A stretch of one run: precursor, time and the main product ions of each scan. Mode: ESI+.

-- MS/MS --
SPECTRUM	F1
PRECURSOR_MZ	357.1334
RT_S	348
Peak m/z;abundance
193.1671;29
199.0598;15
199.0947;24
244.9059;27
253.1298;26
254.2571;13
263.2282;27
286.1606;13
286.2131;5
319.1116;13
319.7242;7
322.8381;23
337.8815;22
341.1601;28
355.1523;100

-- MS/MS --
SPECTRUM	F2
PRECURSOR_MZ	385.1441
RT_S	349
Peak m/z;abundance
184.0822;16
223.1039;11
229.0774;12
231.1256;12
241.1474;21
243.0850;12
243.1608;13
244.1668;16
258.1491;12
259.1554;12
261.1688;24
269.2486;12
270.1732;11
279.1913;12
287.1942;19
305.2041;39
323.2033;17
349.1385;18
350.1465;19
367.1438;100
368.1575;11
383.2488;12

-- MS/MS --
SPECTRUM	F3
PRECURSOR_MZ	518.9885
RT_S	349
Peak m/z;abundance
110.1006;31
122.0788;30
130.0728;29
133.0827;23
175.1205;45
271.1659;24
315.1984;25
320.1822;26
321.9377;30
321.9771;27
347.1805;27
428.8171;26
447.7297;27
486.2289;24
490.7965;27
497.1913;37
498.4916;100
501.2745;33
507.5013;97
508.0003;49
510.5075;37
517.3788;51

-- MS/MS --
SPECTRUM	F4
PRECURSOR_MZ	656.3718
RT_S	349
Peak m/z;abundance
158.1020;56
191.9571;58
207.1112;100
219.0685;60
240.1574;79
318.3810;68
325.3116;61
370.1952;68
382.2428;56
411.3471;66
425.1360;66
443.2444;81
457.2025;70
471.0440;70
473.2493;62
477.3479;58
478.8387;57
541.0513;60
559.0522;70
569.0023;57
587.9955;74
653.7130;64

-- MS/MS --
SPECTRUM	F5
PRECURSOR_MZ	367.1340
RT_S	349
Peak m/z;abundance
99.9881;40
207.0950;34
219.0564;41
225.1490;38
225.1822;30
239.1228;25
241.1585;24
243.1577;58
251.1383;24
261.1751;48
269.1741;26
285.2570;31
287.1884;100
288.1236;26
296.9314;30
305.2003;68
306.0581;23
306.1967;27
323.2393;55
341.2018;27
350.6504;30
357.1632;42

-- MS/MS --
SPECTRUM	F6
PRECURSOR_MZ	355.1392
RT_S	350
Peak m/z;abundance
225.1522;38
258.8952;45
263.1595;46
282.8466;98
290.8893;78
296.1778;35
301.7845;18
317.1710;18
320.8597;62
321.2095;65
327.8004;55
333.2624;100
335.1548;38
353.2161;66

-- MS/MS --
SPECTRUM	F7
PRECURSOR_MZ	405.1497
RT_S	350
Peak m/z;abundance
132.9886;38
205.0649;49
222.9713;60
247.0776;35
255.9683;43
277.0162;65
292.2682;39
296.1561;55
299.3007;40
303.1618;34
316.3065;42
333.0677;46
334.8755;65
351.1256;88
367.1489;61
369.1656;62
371.6811;42
385.1556;34
386.8868;51
387.1432;100
389.1462;40
401.0033;37

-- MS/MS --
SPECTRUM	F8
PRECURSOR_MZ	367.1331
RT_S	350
Peak m/z;abundance
172.9406;42
213.1147;24
229.1039;26
239.1318;25
243.1624;100
257.1421;30
261.1704;71
277.2143;34
279.1837;58
287.1879;32
305.1685;26
305.1974;91
313.1237;29
327.1820;27
344.6893;32
350.1412;27
350.9087;31
351.0641;30
358.6578;56
359.1629;36
363.9012;40
365.1368;32

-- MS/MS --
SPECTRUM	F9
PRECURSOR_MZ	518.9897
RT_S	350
Peak m/z;abundance
202.9176;19
217.0751;20
233.9761;23
249.1066;20
281.1994;21
309.1599;18
332.1408;17
340.6698;19
361.2484;18
365.3251;18
369.8181;19
403.1676;24
420.2495;18
453.9647;28
454.1745;36
490.5132;24
498.4926;100
498.9966;35
507.4972;91
516.4998;18
517.3118;22
517.3737;38

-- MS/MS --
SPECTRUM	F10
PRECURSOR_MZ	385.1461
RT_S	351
Peak m/z;abundance
133.1008;18
163.1143;22
207.0964;16
225.1521;29
241.1479;22
243.1652;65
259.0992;25
261.1692;30
265.8319;16
269.1696;21
270.1845;16
273.9440;17
287.1983;30
289.2059;14
305.1978;30
342.3073;15
349.1306;14
364.1683;17
367.0363;17
367.1406;100
368.2280;17
383.2154;16

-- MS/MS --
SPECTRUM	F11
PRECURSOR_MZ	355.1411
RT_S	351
Peak m/z;abundance
166.1270;65
190.9400;56
191.1152;32
191.9465;100
195.1042;94
208.0401;14
219.0521;58
223.0648;49
228.0996;65
229.0689;50
230.8669;23
231.1442;21
250.0649;55
268.8934;89
272.8835;87
275.1867;75
286.0673;14
291.8889;69
292.9030;81
335.1610;53

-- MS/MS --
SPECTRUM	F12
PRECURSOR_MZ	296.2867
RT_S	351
Peak m/z;abundance
109.0964;100
185.0916;72
237.2320;62
238.9168;59
257.1490;62
261.1099;67
261.2260;95
264.7199;36
266.9433;82
272.9092;87
274.8931;57

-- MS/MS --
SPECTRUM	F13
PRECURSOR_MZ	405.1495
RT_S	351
Peak m/z;abundance
95.0516;47
95.0861;31
139.1166;47
149.1290;30
161.1379;46
184.0724;50
204.9274;46
205.0759;30
243.1618;35
274.8914;32
284.1611;50
299.1435;45
310.9101;34
323.2045;46
341.1286;56
367.1403;54
369.1411;100
373.0050;32
380.7166;42
384.4455;33
388.8876;62
403.2592;35

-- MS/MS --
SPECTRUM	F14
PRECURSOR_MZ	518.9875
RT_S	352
Peak m/z;abundance
93.0701;19
123.0373;17
147.0774;19
167.1232;23
186.9836;22
188.9158;19
227.0555;23
263.2411;19
275.9992;17
286.1262;22
325.1341;22
370.7943;20
405.1577;22
437.2949;21
442.0156;19
461.1555;30
492.4682;18
498.4724;18
507.4975;100
507.9977;53
516.5091;19
517.3210;49

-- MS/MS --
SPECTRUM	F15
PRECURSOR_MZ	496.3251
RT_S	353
Peak m/z;abundance
109.1075;27
123.1209;27
184.0709;100
201.1194;29
226.0828;23
257.0784;21
258.1257;34
284.2638;23
302.1714;22
313.2693;23
318.9409;20
324.8320;26
334.3571;22
372.8970;23
381.4539;22
394.1407;24
411.2633;24
443.4446;27
463.8121;23
478.3297;29
481.2455;21
493.8499;32

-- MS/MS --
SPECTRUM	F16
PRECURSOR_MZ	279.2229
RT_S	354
Peak m/z;abundance
81.0693;100
83.0521;55
95.0460;13
95.0868;53
135.0837;13
137.1385;26
153.0901;49
156.1151;54
195.1387;58
196.9074;38
214.8807;53
250.1462;79
251.1341;51
253.9845;76
260.9120;57
267.0446;12
268.8419;23

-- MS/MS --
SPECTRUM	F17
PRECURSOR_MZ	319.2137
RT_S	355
Peak m/z;abundance
152.0986;36
158.9969;53
202.1288;39
215.8865;34
218.1022;54
227.8469;33
230.9253;53
243.1310;39
243.1643;26
243.8848;46
248.9359;50
259.1304;39
267.9518;41
267.9708;62
281.7980;6
289.9153;17
301.2186;100
301.2595;35
305.9328;48
309.9037;45
317.2971;79

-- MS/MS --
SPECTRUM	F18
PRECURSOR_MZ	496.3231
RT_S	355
Peak m/z;abundance
104.1125;37
167.1068;30
177.1083;25
184.0735;100
198.1402;28
207.0673;33
247.1294;29
247.9255;28
261.1014;26
281.1019;29
290.0435;41
300.9943;40
334.9097;32
360.3702;25
360.8639;31
378.7383;40
397.1882;29
399.6953;35
431.9890;27
433.9472;26
478.3227;40
479.2486;35

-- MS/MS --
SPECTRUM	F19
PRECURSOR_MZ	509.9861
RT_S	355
Peak m/z;abundance
141.0910;28
147.1207;31
161.0992;25
213.0046;23
221.1519;24
289.0973;26
328.1846;24
342.9150;49
347.1478;26
381.2570;23
389.2888;27
407.8579;31
420.9416;36
437.3531;25
454.9327;23
478.7702;27
480.4734;24
498.4984;44
507.4978;100
508.0164;28
508.0326;31
509.9806;32

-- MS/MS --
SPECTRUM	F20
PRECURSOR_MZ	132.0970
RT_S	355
Peak m/z;abundance
86.0945;81
113.9625;100

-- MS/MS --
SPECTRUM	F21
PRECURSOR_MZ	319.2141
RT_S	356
Peak m/z;abundance
165.0277;31
185.0988;22
194.0506;21
242.9575;6
243.1521;18
253.0723;20
262.1452;26
282.9111;26
285.1882;24
287.9733;7
296.0931;5
296.1695;7
300.8973;21
301.2240;22
319.2179;100

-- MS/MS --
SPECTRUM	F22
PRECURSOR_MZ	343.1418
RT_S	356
Peak m/z;abundance
105.0341;27
163.0744;100
164.0791;14
189.1201;10
226.2122;9
240.2507;2
253.0760;11
256.0627;7
260.9140;12
266.9510;7
269.2212;10
273.0935;11
275.3318;2
287.9543;1
323.8383;5
325.1227;10
327.2182;7
327.7294;2
341.1488;9
341.2548;9
341.2769;9

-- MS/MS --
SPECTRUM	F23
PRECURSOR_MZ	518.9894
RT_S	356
Peak m/z;abundance
184.0742;32
203.1762;28
219.1675;30
233.0668;32
241.0702;35
343.0652;39
348.9884;34
382.8842;27
392.2017;34
419.9439;30
425.8007;34
434.1962;40
451.4842;39
480.4815;29
498.3090;31
498.4758;55
498.5118;58
507.4944;90
508.0052;28
516.3864;29
517.3314;100
517.3828;39

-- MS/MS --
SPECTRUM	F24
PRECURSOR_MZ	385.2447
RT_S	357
Peak m/z;abundance
104.0717;60
119.0020;67
121.1014;67
123.1159;83
181.0912;74
209.8389;34
227.0840;31
229.1268;60
245.0643;30
263.1053;50
266.8507;53
293.1759;100
301.1245;54
310.3159;47
351.2022;75
366.2210;69
369.1570;40
378.1935;65
383.1941;60
383.2545;62

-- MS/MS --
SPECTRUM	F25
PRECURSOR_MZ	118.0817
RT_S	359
Peak m/z;abundance
118.0844;100
118.1635;11

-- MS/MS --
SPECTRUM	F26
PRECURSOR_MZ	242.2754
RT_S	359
Peak m/z;abundance
147.1186;100
194.9020;19

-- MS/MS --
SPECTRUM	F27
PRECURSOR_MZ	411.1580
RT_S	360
Peak m/z;abundance
85.0634;25
112.0337;24
121.0979;23
223.1343;29
225.1519;28
243.1617;82
259.1638;22
261.1722;45
267.1269;22
269.1738;30
287.1824;21
305.1944;37
329.1937;28
331.2139;82
332.2144;38
349.2310;37
356.2336;21
362.0177;21
390.1995;21
393.1582;100
394.1590;24
394.3765;21

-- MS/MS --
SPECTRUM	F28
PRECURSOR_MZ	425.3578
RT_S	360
Peak m/z;abundance
243.1383;6
247.0662;5
253.1433;6
255.8579;6
263.1755;11
269.0637;8
291.9009;7
308.1480;10
308.9060;8
311.1881;8
314.8378;5
315.0140;7
322.3102;100
323.3141;32
333.8305;7
335.1806;6
385.2018;7
388.1835;6
394.3261;5
411.1735;7
420.1882;6
421.9926;8

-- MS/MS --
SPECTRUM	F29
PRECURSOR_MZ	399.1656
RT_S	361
Peak m/z;abundance
123.1204;41
143.0321;35
172.9525;29
227.0519;29
231.1648;26
246.1126;24
262.1391;34
275.0981;28
280.1400;27
286.1882;26
290.1601;38
296.2921;100
311.1519;39
322.2073;51
335.2533;25
338.1709;27
341.1780;27
353.2066;25
365.0448;21
383.2386;27
393.2358;34
397.2390;28

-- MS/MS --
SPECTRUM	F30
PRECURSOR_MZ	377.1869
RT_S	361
Peak m/z;abundance
107.0866;8
149.0090;10
217.0354;12
217.1232;8
226.2151;8
229.0662;6
239.0311;8
245.0817;11
249.0583;9
249.0991;7
285.1461;12
286.1505;15
297.2396;100
298.2406;18
299.8964;9
322.1875;9
326.0532;9
328.9010;10
332.8921;8
351.1847;10
359.1949;10
367.1875;7

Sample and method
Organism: Homo sapiens
MS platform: maXis
Sample: material: facial skin swab; method: C18 reverse phase, ESI positive, maXis; clinical group: healthy; extract: ethanol-water 1:1
Study: Shiseido skin samples
Keywords: skin, beauty products
